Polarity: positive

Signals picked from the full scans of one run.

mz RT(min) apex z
119.963 2.55 1.7e1 -
298.075 2.55 1.2e1 -
146.960 2.55 1.2e1 -
109.965 2.55 1.1e1 -
128.033 2.55 1.0e1 -
156.967 2.55 9.6e0 -
108.961 2.57 2.0e1 -
383.831 2.57 1.4e1 -
379.829 2.57 1.0e1 -
161.969 2.57 8.1e0 -
162.053 2.60 4.2e1 -
535.952 2.60 4.1e1 -
137.965 2.60 3.9e1 -
540.954 2.60 2.1e1 -
211.428 2.60 8.1e0 -
145.048 2.62 2.7e1 -
225.054 2.62 2.2e1 -
108.514 2.64 1.2e1 -
382.842 2.65 2.3e1 -
153.960 2.65 1.1e1 -
101.097 2.65 8.1e0 -
114.961 2.67 2.2e1 -
135.974 2.67 1.6e1 -
119.957 2.67 1.5e1 -
267.895 2.67 1.4e1 -
127.037 2.67 1.2e1 -
265.866 2.67 8.0e0 -
130.965 2.69 2.9e1 -
135.969 2.69 1.9e1 -
380.835 2.69 1.7e1 -
116.071 2.69 6.1e0 -
101.009 2.70 2.7e1 -
111.017 2.70 1.9e1 -
187.922 2.70 1.4e1 -
159.965 2.70 1.3e1 -
258.864 2.70 8.0e0 -
386.835 2.72 1.8e1 -
391.279 2.72 1.1e1 -
147.081 2.72 7.1e0 -
259.854 2.72 5.1e0 -
101.507 2.75 3.4e1 -
298.855 2.75 1.2e1 -
302.852 2.75 1.2e1 -
144.960 2.75 9.2e0 -
103.959 2.75 9.1e0 -
104.107 2.75 6.9e0 -
102.964 2.75 6.2e0 -
100.958 2.77 2.4e1 -
177.053 2.77 2.0e1 -
307.075 2.77 1.8e1 -
112.073 2.77 1.6e1 -
313.899 2.77 1.1e1 -
158.081 2.79 3.2e1 -
297.081 2.81 2.5e1 -
119.963 2.81 1.3e1 -
142.990 2.82 3.0e1 -
114.965 2.82 2.4e1 -
112.958 2.82 1.4e1 -
185.915 2.82 9.1e0 -
178.986 2.84 1.7e1 -
102.505 2.84 1.2e1 -
130.042 2.84 6.0e0 -
146.061 2.86 1.3e1 -
725.116 2.87 3.7e1 -
127.036 2.89 1.5e1 -
379.834 2.91 8.1e0 -
383.842 2.92 1.6e1 -
153.960 2.92 9.1e0 -
319.134 2.94 4.2e1 -
109.971 2.94 1.2e1 -
304.848 2.94 8.0e0 -
119.960 2.96 1.3e1 -
391.282 2.96 1.1e1 -
100.954 2.98 1.1e1 -
201.962 3.01 4.0e1 -
280.994 3.01 2.6e1 -
223.061 3.01 1.3e1 -
155.975 3.03 2.1e1 -
153.129 3.03 9.1e0 -
140.953 3.04 3.8e1 -
114.962 3.04 2.4e1 -
382.830 3.04 2.0e1 -
111.970 3.04 6.1e0 -
125.965 3.06 2.6e1 -
101.101 3.06 1.5e1 -
385.846 3.08 1.4e1 -
142.961 3.08 1.1e1 -
267.897 3.09 1.6e1 -
119.957 3.09 1.4e1 -
108.515 3.09 1.2e1 -
146.069 3.13 2.4e1 -
158.000 3.13 1.7e1 -
358.094 3.15 2.5e1 -
236.933 3.15 8.7e0 -
101.506 3.16 3.3e1 -
102.507 3.16 1.3e1 -
159.959 3.16 9.1e0 -
493.964 3.18 2.7e1 -
127.040 3.18 1.1e1 -
130.965 3.20 2.5e1 -
137.963 3.21 4.1e1 -
146.061 3.23 2.6e1 -
177.053 3.25 3.2e1 -
382.838 3.25 1.8e1 -
298.082 3.25 1.2e1 -
223.057 3.25 1.2e1 -
179.069 3.25 1.1e1 -
133.974 3.26 4.1e1 -
125.967 3.26 3.1e1 -
101.009 3.26 2.9e1 -
145.044 3.26 1.4e1 -
113.963 3.28 4.2e1 -
281.056 3.28 1.6e1 -
383.839 3.28 1.6e1 -
161.967 3.28 1.0e1 -
154.966 3.30 4.2e1 -
142.990 3.30 2.4e1 -
391.276 3.30 1.5e1 -
112.016 3.30 1.0e1 -
108.517 3.30 7.4e0 -
304.850 3.32 1.4e1 -
153.123 3.32 1.2e1 -
348.063 3.32 9.1e0 -
373.992 3.37 4.4e1 -
145.051 3.38 3.5e1 -
145.048 3.43 3.3e1 -
139.039 3.43 2.5e1 -
316.946 3.43 1.8e1 -
112.015 3.47 1.1e1 -
108.516 3.49 1.0e1 -
185.926 3.50 1.6e1 -
112.956 3.50 1.6e1 -
130.966 3.52 2.9e1 -
125.964 3.54 3.1e1 -
281.048 3.54 2.4e1 -
391.285 3.55 1.0e1 -
848.118 3.57 3.9e1 -
427.574 3.57 3.5e1 -
457.113 3.57 2.9e1 -
706.096 3.57 2.1e1 -
384.835 3.57 1.4e1 -
102.507 3.57 1.1e1 -
155.966 3.57 9.1e0 -
103.960 3.57 9.1e0 -
465.100 3.62 2.9e1 -
831.122 3.62 2.5e1 -
114.965 3.64 2.6e1 -
187.926 3.66 2.0e1 -
149.933 3.66 1.6e1 -
184.923 3.66 1.4e1 -
153.962 3.66 1.0e1 -
307.083 3.67 1.2e1 -
178.991 3.69 2.5e1 -
109.967 3.69 1.8e1 -
108.514 3.69 1.2e1 -
161.968 3.69 9.3e0 -
789.219 3.71 1.6e1 -
146.057 3.72 2.7e1 -
108.960 3.72 1.7e1 -
386.832 3.72 1.4e1 -
851.078 3.74 3.3e1 -
863.096 3.76 4.2e1 -
841.153 3.76 3.5e1 -
767.674 3.76 2.7e1 -
147.064 3.77 2.7e1 -
502.019 3.77 2.6e1 -
154.967 3.81 4.2e1 -
135.969 3.81 2.0e1 -
100.960 3.81 2.0e1 -
108.964 3.83 1.8e1 -
153.961 3.83 1.4e1 -
449.113 3.84 1.7e1 -
385.112 3.86 3.0e1 -
119.957 3.88 1.7e1 -
118.960 3.88 1.3e1 -
297.076 3.89 2.5e1 -
112.957 3.89 1.4e1 -
382.830 3.89 1.3e1 -
211.430 3.89 9.1e0 -
111.018 3.93 4.2e1 -
109.969 3.93 1.5e1 -
185.986 3.93 1.5e1 -
114.969 3.95 2.4e1 -
564.057 3.96 3.0e1 -
127.039 3.98 1.8e1 -
481.092 4.00 4.4e1 -
546.051 4.00 3.3e1 -
745.068 4.00 1.9e1 -
648.111 4.00 1.7e1 -
657.096 4.00 1.7e1 -
521.018 4.01 4.3e1 -
503.023 4.01 3.5e1 -
655.108 4.01 3.4e1 -
656.107 4.01 2.5e1 -
129.053 4.01 2.4e1 -
509.018 4.01 2.0e1 -
142.991 4.03 1.9e1 -
116.967 4.03 1.8e1 -
130.966 4.05 2.6e1 -
126.965 4.06 1.9e1 -
119.958 4.08 2.2e1 -
113.938 4.17 1.3e1 -
139.987 4.18 4.2e1 -
202.125 4.18 1.8e1 -
149.932 4.18 1.7e1 -
112.955 4.18 1.7e1 -
158.003 4.18 1.6e1 -
108.513 4.18 1.0e1 -
128.953 4.20 2.1e1 -
185.926 4.20 1.2e1 -
391.289 4.20 1.0e1 -
154.966 4.22 3.7e1 -
139.990 4.22 3.6e1 -
102.506 4.22 1.6e1 -
100.958 4.23 2.2e1 -
130.970 4.25 2.6e1 -
146.061 4.25 1.4e1 -
1316.222 4.29 3.6e1 -
1284.248 4.30 3.0e1 -
297.080 4.30 2.6e1 -
129.053 4.32 3.7e1 -
1312.238 4.35 2.9e1 -
735.041 4.39 3.2e1 -
639.616 4.40 3.3e1 -
127.040 4.40 2.5e1 -
1115.193 4.42 2.4e1 -
281.051 4.42 1.8e1 -
624.112 4.47 3.3e1 -
159.966 4.47 1.9e1 -
135.970 4.49 2.1e1 -
178.990 4.49 2.0e1 -
130.966 4.49 1.9e1 -
187.924 4.51 2.4e1 -
108.960 4.51 1.5e1 -
223.063 4.51 1.1e1 -
182.962 4.52 2.6e1 -
352.158 4.52 1.9e1 -
119.957 4.52 1.7e1 -
297.082 4.56 2.2e1 -
202.125 4.57 1.2e1 -
142.993 4.59 2.2e1 -
531.818 4.59 2.0e1 -
126.969 4.59 1.3e1 -
669.103 4.64 3.3e1 -
129.054 4.68 4.1e1 -
1259.253 4.68 1.8e1 -
102.506 4.68 1.3e1 -
155.972 4.68 1.2e1 -
731.044 4.69 3.9e1 -
182.965 4.73 1.9e1 -
158.002 4.73 1.8e1 -
512.231 4.74 2.8e1 -
142.990 4.74 2.7e1 -
596.164 4.74 1.7e1 -
514.252 4.76 3.4e1 -
497.246 4.76 3.3e1 -
125.967 4.76 3.2e1 -
130.965 4.78 2.3e1 -
184.921 4.78 1.3e1 -
100.958 4.80 2.3e1 -
112.014 4.80 2.3e1 -
267.895 4.80 1.9e1 -
300.855 4.80 1.7e1 -
102.006 4.80 1.0e1 -
155.000 4.81 1.7e1 -
323.210 4.83 2.5e1 -
267.902 4.85 1.4e1 -
186.984 4.86 3.9e1 -
109.966 4.86 9.9e0 -
193.046 4.88 2.4e1 -
477.033 4.91 4.3e1 -
439.034 4.91 4.3e1 -
531.020 4.91 3.7e1 -
356.008 4.91 2.1e1 -
351.009 4.93 3.0e1 -
484.969 4.93 2.4e1 -
357.012 4.93 1.9e1 -
190.945 4.95 1.2e1 -
178.989 4.97 2.3e1 -
130.968 4.98 2.5e1 -
119.960 4.98 2.0e1 -
124.956 4.98 1.5e1 -
119.956 5.00 2.1e1 -
187.975 5.00 1.9e1 -
146.954 5.00 1.0e1 -
223.063 5.02 1.8e1 -
313.909 5.02 1.6e1 -
124.961 5.02 1.5e1 -
738.281 5.02 1.1e1 -
163.946 5.05 4.2e1 -
135.968 5.05 1.8e1 -
211.430 5.05 1.0e1 -
100.956 5.07 3.0e1 -
281.052 5.07 1.8e1 -
304.846 5.07 1.4e1 -
108.514 5.08 1.9e1 -
109.967 5.08 1.3e1 -
303.866 5.08 1.1e1 -
125.965 5.10 3.6e1 -
111.518 5.12 1.2e1 -
181.920 5.14 1.7e1 -
108.960 5.15 2.1e1 -
144.961 5.15 8.7e0 -
580.173 5.17 1.1e1 -
236.163 5.17 8.1e0 -
161.966 5.17 8.1e0 -
243.885 5.19 1.5e1 -
626.164 5.19 7.8e0 -
153.957 5.20 1.7e1 -
113.934 5.20 8.3e0 -
187.926 5.22 3.0e1 -
114.968 5.22 2.8e1 -
534.175 5.22 2.4e1 -
184.928 5.22 1.5e1 -
355.123 5.22 1.3e1 -
153.127 5.22 1.1e1 -
325.110 5.22 9.1e0 -
595.161 5.24 2.3e1 1
181.926 5.24 1.9e1 -
133.930 5.24 9.2e0 -
109.513 5.24 6.1e0 -
187.921 5.25 2.4e1 -
146.060 5.25 5.0e0 -
517.120 5.27 2.3e1 -
211.426 5.27 1.0e1 -
103.962 5.27 8.9e0 -
110.948 5.27 7.1e0 -
130.965 5.29 2.6e1 -
100.956 5.29 2.3e1 -
391.281 5.29 1.2e1 -
543.326 5.29 1.0e1 -
100.041 5.29 6.4e0 -
182.962 5.31 3.1e1 -
128.952 5.31 3.0e1 -
184.924 5.31 2.0e1 -
109.965 5.31 1.2e1 -
119.958 5.32 2.2e1 -
559.331 5.32 1.9e1 -
747.332 5.32 1.7e1 -
155.969 5.32 1.1e1 -
112.015 5.34 3.3e1 -
207.061 5.34 3.3e1 -
179.070 5.34 2.2e1 -
155.002 5.34 1.7e1 -
380.837 5.34 1.3e1 -
223.993 5.34 1.1e1 -
304.848 5.36 2.0e1 -
159.963 5.36 1.5e1 -
144.965 5.36 1.4e1 -
145.047 5.36 7.1e0 -
135.969 5.37 1.9e1 -
186.985 5.39 3.1e1 -
149.937 5.39 1.8e1 -
105.068 5.39 1.6e1 -
102.011 5.39 8.6e0 -
297.082 5.41 2.3e1 -
110.976 5.41 1.5e1 -
300.854 5.42 2.2e1 -
313.906 5.42 1.2e1 -
156.965 5.42 1.1e1 -
126.967 5.44 2.0e1 -
111.967 5.44 7.1e0 -
112.956 5.46 2.2e1 -
155.005 5.46 1.8e1 -
379.831 5.46 1.1e1 -
221.080 5.48 2.4e1 -
100.814 5.48 5.1e0 -
112.016 5.49 3.5e1 -
298.861 5.49 1.5e1 -
135.971 5.51 2.6e1 -
178.992 5.51 2.4e1 -
301.853 5.51 1.5e1 -
102.956 5.51 1.0e1 -
183.919 5.54 1.3e1 -
433.121 5.54 1.0e1 -
282.051 5.54 5.1e0 -
153.957 5.56 1.5e1 -
108.961 5.58 3.2e1 -
185.924 5.58 1.7e1 -
541.311 5.58 1.6e1 -
243.885 5.58 1.6e1 -
124.958 5.58 1.6e1 -
155.968 5.58 1.2e1 -
313.902 5.58 1.1e1 -
611.163 5.58 1.0e1 -
182.959 5.59 3.5e1 -
112.016 5.61 3.5e1 -
111.969 5.61 9.0e0 -
101.307 5.61 6.2e0 -
133.931 5.61 6.1e0 -
156.996 5.63 1.5e1 -
116.971 5.63 1.3e1 -
118.963 5.63 1.3e1 -
100.044 5.65 5.0e0 -
185.927 5.66 1.7e1 -
245.881 5.66 7.1e0 -
158.002 5.68 1.8e1 -
159.968 5.68 1.3e1 -
108.910 5.68 1.0e1 -
124.960 5.70 1.4e1 -
